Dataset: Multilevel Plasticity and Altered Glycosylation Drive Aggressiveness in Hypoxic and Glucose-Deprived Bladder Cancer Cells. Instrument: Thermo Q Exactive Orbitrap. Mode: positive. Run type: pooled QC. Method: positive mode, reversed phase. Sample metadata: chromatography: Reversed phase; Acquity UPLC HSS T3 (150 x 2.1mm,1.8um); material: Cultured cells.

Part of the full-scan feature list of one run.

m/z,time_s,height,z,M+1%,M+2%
456.362,881,4.7e4,-,-,-
1011.894,881,4.3e4,-,-,-
769.590,881,4.0e4,-,-,-
687.199,883,1.2e5,-,-,-
480.486,883,8.5e4,-,-,-
451.412,883,4.8e4,-,-,-
546.479,884,8.3e4,-,-,-
766.535,884,5.2e4,-,-,-
1031.859,884,4.9e4,-,-,-
494.471,884,4.7e4,-,-,-
561.523,885,4.2e4,-,-,-
518.497,887,5.2e4,-,-,-
747.570,887,5.1e4,-,-,-
174.114,887,4.8e4,-,-,-
135.117,888,4.3e4,-,-,-
136.038,889,1.2e5,-,-,-
85.085,889,5.6e4,-,-,-
164.126,889,4.3e4,-,-,-
497.510,889,3.8e4,-,-,-
136.033,891,1.6e5,-,-,-
578.495,891,1.0e5,-,-,-
441.427,891,4.9e4,-,-,-
306.242,891,4.1e4,-,-,-
172.115,891,3.6e4,-,-,-
517.498,892,1.2e5,-,-,-
472.393,892,5.3e4,-,-,-
517.426,892,4.4e4,-,-,-
535.489,892,4.0e4,-,-,-
134.063,894,1.7e5,-,-,-
271.188,895,8.9e4,-,-,-
163.112,895,6.4e4,-,-,-
256.175,895,4.7e4,-,-,-
720.550,895,3.9e4,-,-,-
910.233,896,5.5e4,-,-,-
308.279,896,4.6e4,-,-,-
556.460,898,1.2e5,-,-,-
85.077,898,6.8e4,-,-,-
471.420,898,4.4e4,-,-,-
172.152,898,4.3e4,-,-,-
997.876,898,4.1e4,-,-,-
